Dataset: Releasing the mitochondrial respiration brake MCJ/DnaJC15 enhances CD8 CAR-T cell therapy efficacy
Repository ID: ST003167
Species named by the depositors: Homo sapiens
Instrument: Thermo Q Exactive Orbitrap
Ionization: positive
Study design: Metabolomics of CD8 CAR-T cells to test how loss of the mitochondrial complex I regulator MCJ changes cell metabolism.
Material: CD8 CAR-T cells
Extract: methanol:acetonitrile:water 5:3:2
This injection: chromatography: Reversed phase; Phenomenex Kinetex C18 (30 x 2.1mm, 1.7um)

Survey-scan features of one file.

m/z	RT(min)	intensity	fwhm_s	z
207.138	0.59	4.7e4	6	-
413.266	0.59	3.3e4	4	-
230.175	0.60	1.9e5	2	-
155.991	0.60	1.0e5	10	-
367.209	0.60	9.8e4	2	-
291.195	0.60	9.1e4	4	-
144.957	0.60	9.1e4	7	-
390.285	0.60	6.7e4	2	-
257.222	0.60	6.4e4	1	-
172.206	0.60	6.2e4	2	-
287.889	0.60	5.7e4	8	-
271.916	0.60	5.1e4	4	-
131.974	0.60	4.7e4	6	-
94.045	0.60	4.5e4	5	-
318.887	0.60	4.5e4	8	-
152.071	0.60	4.2e4	6	-
116.962	0.60	4.1e4	6	-
215.011	0.60	3.5e4	5	-
219.138	0.60	2.9e4	3	-
162.968	0.60	2.9e4	2	-
268.063	0.60	1.0e5	1	-
324.238	0.60	8.8e4	2	-
127.967	0.60	7.6e4	6	-
348.238	0.60	3.9e4	2	-
199.001	0.61	1.5e5	7	-
199.015	0.61	1.5e5	9	-
367.269	0.61	1.4e5	1	-
181.122	0.61	8.6e4	6	-
346.222	0.61	7.6e4	3	-
122.547	0.61	6.4e4	7	-
318.228	0.61	5.9e4	6	-
199.133	0.61	5.8e4	4	-
143.981	0.61	5.6e4	9	-
312.943	0.61	5.3e4	4	-
191.033	0.61	5.0e4	6	-
174.957	0.61	4.6e4	8	-
206.191	0.61	4.6e4	5	-
299.162	0.61	4.3e4	1	-
132.957	0.61	4.2e4	6	-
217.979	0.61	4.1e4	5	-
121.101	0.61	4.1e4	6	-
99.959	0.61	3.6e4	3	-
238.027	0.61	3.6e4	5	-
173.960	0.61	3.3e4	3	-
295.152	0.61	3.2e4	2	-
342.931	0.61	3.2e4	3	-
220.133	0.62	1.8e5	1	-
186.222	0.62	1.7e5	1	-
181.988	0.62	1.5e5	10	-
186.981	0.62	1.4e5	9	-
227.010	0.62	1.4e5	7	-
328.915	0.62	1.3e5	6	-
135.003	0.62	1.1e5	10	-
687.216	0.62	8.9e4	3	-
331.914	0.62	8.7e4	6	-
352.233	0.62	8.5e4	2	-
390.249	0.62	6.7e4	4	-
180.022	0.62	4.9e4	10	-
420.259	0.62	4.7e4	4	-
376.233	0.62	4.5e4	3	-
167.982	0.62	4.4e4	10	-
209.946	0.62	4.4e4	6	-
228.008	0.62	4.4e4	9	-
464.285	0.62	3.9e4	3	-
228.232	0.62	3.9e4	4	-
239.164	0.62	3.8e4	4	-
330.227	0.62	3.8e4	4	-
392.264	0.62	3.7e4	2	-
234.170	0.62	3.5e4	3	-
195.088	0.62	3.4e4	6	-
253.972	0.62	3.3e4	3	-
327.179	0.62	3.2e4	1	-
290.887	0.62	3.2e4	2	-
450.342	0.62	1.6e5	1	-
201.991	0.62	7.2e4	10	-
334.222	0.62	7.0e4	3	-
234.928	0.62	3.9e4	5	-
173.078	0.62	3.3e4	4	-
172.976	0.63	1.8e5	7	-
153.011	0.63	1.1e5	10	-
209.154	0.63	9.6e4	9	-
362.217	0.63	9.4e4	2	-
100.011	0.63	8.8e4	7	-
308.207	0.63	8.8e4	1	-
156.991	0.63	6.1e4	8	-
237.149	0.63	5.0e4	7	-
133.101	0.63	4.4e4	6	-
448.291	0.63	4.1e4	5	-
227.201	0.63	3.8e4	4	-
195.138	0.64	1.4e5	3	-
283.070	0.64	1.3e5	10	-
258.206	0.64	9.5e4	2	-
109.022	0.64	7.5e4	10	-
344.243	0.64	5.3e4	3	-
318.300	0.64	5.2e4	3	-
178.123	0.64	5.0e4	3	-
164.107	0.64	4.7e4	4	-
350.218	0.64	1.7e5	1	-
288.253	0.64	1.4e5	1	-
364.233	0.64	7.5e4	2	-
405.284	0.64	6.8e4	2	-
180.138	0.64	5.9e4	3	-
763.532	0.65	1.9e5	7	1
213.147	0.65	1.8e5	2	-
313.237	0.65	1.4e5	1	-
815.563	0.65	1.2e5	7	-
408.259	0.65	1.0e5	2	-
210.185	0.65	8.4e4	1	-
863.563	0.65	5.4e4	6	-
890.585	0.65	5.1e4	6	-
911.561	0.65	5.1e4	7	-
199.181	0.65	4.5e4	6	-
316.248	0.65	4.1e4	3	-
225.185	0.65	3.8e4	2	-
213.138	0.65	3.7e4	10	-
341.305	0.65	3.6e4	4	-
254.248	0.65	3.4e4	2	-
777.547	0.65	3.0e4	2	-
372.238	0.65	3.0e4	3	-
760.514	0.65	2.9e4	3	-
115.087	0.65	2.7e4	2	-
842.589	0.65	1.0e5	7	-
414.300	0.65	9.1e4	2	-
95.086	0.65	6.5e4	5	-
366.249	0.65	4.5e4	2	-
221.154	0.65	3.8e4	6	-
269.211	0.65	3.7e4	3	-
183.010	0.66	1.4e5	10	-
837.547	0.66	8.7e4	7	-
909.546	0.66	8.2e4	7	-
131.534	0.66	8.0e4	9	-
130.533	0.66	6.5e4	8	-
810.526	0.66	6.1e4	7	-
880.591	0.66	5.6e4	8	1
221.118	0.66	5.1e4	6	-
165.983	0.66	4.6e4	9	-
844.479	0.66	3.4e4	4	-
655.566	0.66	3.2e4	3	-
223.988	0.67	1.1e5	11	-
255.159	0.67	6.3e4	5	-
223.169	0.67	5.5e4	8	-
300.217	0.67	4.8e4	4	-
234.097	0.67	2.8e4	4	-
277.216	0.67	9.3e4	4	-
267.195	0.68	5.6e4	4	-
577.519	0.69	1.5e5	6	1
89.507	0.69	1.1e5	7	-
110.522	0.69	1.1e5	9	-
112.018	0.69	1.1e5	10	-
888.569	0.69	9.3e4	7	1
179.014	0.69	9.0e4	8	-
418.281	0.69	8.9e4	1	-
153.993	0.69	8.8e4	10	-
182.012	0.69	7.1e4	2	-
526.314	0.69	7.1e4	9	-
843.593	0.69	6.4e4	6	-
910.550	0.69	5.1e4	6	-
786.528	0.69	4.2e4	6	-
885.547	0.69	3.1e4	3	-
906.605	0.69	1.4e5	7	1
477.380	0.69	1.3e5	1	-
816.573	0.69	1.3e5	7	1
258.279	0.69	1.2e5	2	-
463.365	0.69	1.2e5	2	-
339.290	0.69	7.3e4	2	-
882.604	0.69	6.3e4	2	-
87.838	0.69	6.0e4	6	-
109.522	0.69	5.7e4	7	-
96.961	0.69	3.8e4	3	-
836.543	0.70	2.0e5	7	-
653.550	0.70	1.4e5	6	1
107.085	0.70	1.2e5	2	-
860.541	0.70	9.5e4	6	1
772.621	0.70	9.1e4	3	-
865.577	0.70	7.4e4	2	1
784.510	0.70	7.1e4	2	1
397.325	0.70	6.3e4	4	-
864.573	0.70	6.3e4	6	-
772.585	0.70	5.7e4	3	-
930.607	0.70	4.7e4	7	-
182.022	0.70	4.7e4	7	-
852.575	0.70	4.4e4	6	-
93.172	0.70	4.2e4	4	-
834.524	0.70	4.1e4	6	-
132.531	0.70	3.3e4	4	-
297.076	0.70	1.7e5	1	-
101.071	0.70	1.6e5	2	-
887.564	0.70	1.4e5	7	-
813.546	0.70	1.1e5	7	-
734.569	0.70	1.0e5	5	1
407.301	0.70	9.1e4	3	-
184.073	0.70	7.3e4	7	-
835.667	0.70	6.4e4	5	-
776.544	0.70	6.2e4	7	-
720.590	0.70	4.6e4	5	-
744.590	0.70	4.1e4	5	-
814.631	0.71	1.6e5	5	1
811.668	0.71	1.2e5	5	1
568.340	0.71	1.2e5	1	-
153.139	0.71	1.1e5	5	-
124.087	0.71	9.7e4	13	-
812.616	0.71	9.6e4	7	1
247.166	0.71	8.1e4	9	-
800.616	0.71	6.7e4	5	1
97.076	0.71	4.6e4	9	-
87.622	0.71	4.1e4	4	-
780.590	0.71	3.9e4	5	-
209.946	0.71	3.6e4	4	-
157.006	0.71	3.5e4	3	-
107.070	0.71	3.3e4	2	-
610.184	0.71	3.1e4	4	-
234.928	0.71	2.9e4	8	-
520.340	0.71	2.0e5	2	1
298.347	0.71	1.6e5	1	-
406.244	0.71	6.0e4	2	-
237.185	0.71	5.3e4	5	-
186.185	0.71	4.5e4	2	-
195.006	0.71	2.6e4	3	-
227.201	0.72	3.2e4	2	-
211.004	0.72	2.8e4	3	-
131.974	0.72	2.7e4	3	-
129.959	0.72	2.6e4	3	-
170.981	0.72	2.2e4	3	-
350.290	0.72	1.5e4	2	-
332.331	0.73	1.9e5	2	1
223.064	0.73	8.1e4	2	-
330.264	0.73	6.6e4	2	-
285.205	0.73	4.0e4	2	-
171.113	0.73	1.9e4	3	-
253.972	0.73	1.2e4	3	-
748.617	0.74	3.0e4	3	-
426.342	0.74	8.4e4	2	-
382.316	0.74	7.6e4	2	-
200.201	0.74	7.5e4	1	-
322.295	0.74	5.7e4	1	-
110.522	0.74	4.9e4	2	-
840.645	0.74	3.6e4	4	1
144.988	0.74	2.2e4	2	-
270.315	0.74	2.1e4	1	-
721.593	0.74	2.1e4	3	-
718.574	0.74	1.8e4	3	-
611.185	0.74	1.7e4	2	-
355.876	0.74	1.5e4	3	-
84.732	0.74	1.4e4	2	-
888.539	0.74	1.2e4	4	-
326.920	0.74	1.2e4	2	-
347.022	0.74	1.2e4	4	-
368.425	0.74	1.0e4	2	-
284.331	0.75	9.3e4	1	1
522.356	0.75	3.3e4	2	-
504.360	0.75	2.4e4	3	-
638.572	0.75	9.8e3	7	-
320.884	0.75	6.6e3	4	-
140.011	0.76	1.7e5	1	-
338.342	0.76	1.6e5	3	1
313.234	0.76	3.2e4	2	-
528.411	0.77	1.7e4	2	-
396.332	0.78	1.8e4	2	-
440.358	0.78	1.7e4	2	-
336.311	0.78	1.6e4	3	-
163.075	0.78	1.6e4	3	-
317.115	0.78	1.6e5	2	-
205.086	0.78	1.3e5	2	-
324.217	0.78	1.1e5	2	-
190.050	0.78	8.5e4	2	-
223.097	0.78	4.4e4	2	-
121.028	0.78	3.2e4	2	-
138.103	0.78	1.0e4	4	-
183.986	0.78	9.4e3	3	-
100.039	0.80	1.9e5	4	1
122.071	0.80	1.1e5	4	-
135.079	0.80	2.3e4	4	-
84.044	0.80	2.0e4	4	-
139.074	0.80	1.3e4	4	-
141.079	0.80	1.1e4	4	-
118.050	0.80	9.5e3	4	-
115.050	0.80	9.0e3	3	-
126.066	0.80	7.9e3	3	-
111.079	0.80	7.9e3	3	-
159.077	0.80	7.3e3	3	-
213.147	0.80	4.6e3	3	-
137.082	0.81	7.3e4	5	-
99.055	0.81	6.9e4	4	-
238.130	0.81	6.8e4	4	-
154.098	0.81	5.4e4	4	-
113.071	0.81	5.3e4	5	-
197.103	0.81	5.3e4	5	-
138.066	0.81	4.7e4	4	-
637.494	0.81	4.7e4	2	-
152.082	0.81	4.5e4	4	-
161.082	0.81	3.2e4	5	-
153.090	0.81	2.7e4	5	-
136.087	0.81	2.6e4	5	-
156.077	0.81	2.4e4	4	-
124.051	0.81	2.3e4	5	-
117.066	0.81	2.0e4	4	-
176.106	0.81	1.8e4	4	-
120.056	0.81	1.6e4	4	-
160.074	0.81	1.4e4	5	-
177.077	0.81	1.4e4	5	-
149.082	0.81	1.2e4	5	-
218.104	0.81	1.2e4	4	-
350.327	0.81	1.2e4	2	-
108.056	0.81	1.2e4	5	-
121.063	0.81	1.2e4	3	-
304.894	0.81	1.1e4	6	-
205.109	0.81	1.0e4	3	-
193.109	0.81	9.5e3	4	-
164.082	0.81	9.2e3	5	-
131.082	0.81	9.1e3	5	-
141.066	0.81	8.9e3	4	-
155.093	0.81	8.5e3	4	-
210.128	0.81	8.2e3	4	-
196.119	0.81	8.1e3	3	-
180.077	0.81	7.7e3	3	-
171.100	0.81	6.8e3	4	-
152.118	0.81	6.8e3	4	-
163.098	0.82	7.9e4	4	1
166.098	0.82	4.1e4	5	-
110.071	0.82	3.9e4	5	-
126.103	0.82	2.3e4	4	-
153.113	0.82	2.0e4	5	-
195.088	0.82	1.9e4	5	-
178.109	0.82	1.7e4	5	-
448.290	0.82	1.6e4	3	-
155.129	0.82	1.4e4	4	-
150.066	0.82	1.3e4	4	-
150.103	0.82	1.2e4	6	-
188.024	0.82	1.2e4	4	-
737.547	0.82	9.8e3	5	-
202.109	0.82	9.6e3	3	-
85.076	0.82	9.5e3	5	-
174.090	0.82	8.1e3	3	-
200.093	0.82	8.1e3	3	-
191.093	0.82	7.8e3	3	-
135.067	0.82	7.5e3	4	-
167.093	0.82	6.2e3	3	-
228.232	0.82	6.2e3	5	-
168.077	0.82	5.7e3	4	-
85.040	0.83	4.5e4	4	-
175.098	0.83	1.4e4	5	-
180.090	0.83	7.6e3	3	-
424.363	0.84	8.9e4	2	-
468.389	0.84	8.2e4	2	1
512.416	0.84	6.1e4	2	-
556.442	0.84	5.6e4	2	-
380.337	0.84	5.2e4	2	-
363.310	0.84	3.6e4	2	-
336.311	0.84	1.2e4	2	-
708.511	0.85	9.9e4	5	-
570.457	0.85	4.0e4	2	-
614.484	0.85	3.8e4	2	1
680.480	0.85	3.7e4	5	1
686.438	0.85	1.8e4	4	-
736.543	0.85	1.6e4	7	-
617.512	0.85	1.3e4	5	-
612.556	0.85	7.2e3	6	-
438.378	0.86	1.8e5	2	1
394.352	0.86	1.5e5	1	-
482.405	0.86	1.2e5	2	1
377.326	0.86	7.0e4	2	-
415.281	0.86	5.6e4	1	-
443.334	0.86	5.3e4	1	-
526.431	0.86	5.2e4	2	-
399.308	0.86	4.7e4	1	-
459.308	0.86	4.1e4	3	-
450.378	0.86	3.5e4	2	-
355.282	0.87	4.9e4	2	-
151.097	0.87	3.7e4	3	-
663.453	0.88	1.5e5	5	1
709.515	0.88	4.1e4	5	1
685.436	0.88	3.9e4	5	-
531.407	0.88	7.7e4	2	1
553.389	0.88	4.7e4	2	-
633.485	0.88	1.2e4	3	-
926.515	0.88	1.2e4	3	-
540.447	0.89	5.6e4	2	-
584.472	0.89	5.3e4	2	-
569.363	0.89	4.3e4	2	-
146.973	0.89	1.8e5	3	-
452.394	0.89	7.6e4	2	-
496.420	0.89	7.4e4	2	-
195.123	0.89	6.9e4	4	-
123.964	0.89	5.8e4	5	-
408.368	0.89	5.8e4	3	-
146.973	0.89	5.7e4	4	-
185.954	0.89	3.7e4	3	-
165.114	0.89	2.1e4	5	-
150.077	0.89	1.9e4	3	-
271.115	0.89	1.9e4	5	-
326.378	0.89	1.4e4	4	-
86.096	0.90	2.0e5	1	-
299.044	0.90	2.0e5	2	-
836.614	0.90	1.8e5	2	1
233.078	0.90	1.8e5	1	-
330.158	0.90	1.8e5	2	1
101.071	0.90	1.8e5	2	-
102.128	0.90	1.7e5	1	-
213.138	0.90	1.6e5	2	1
685.203	0.90	1.5e5	3	1
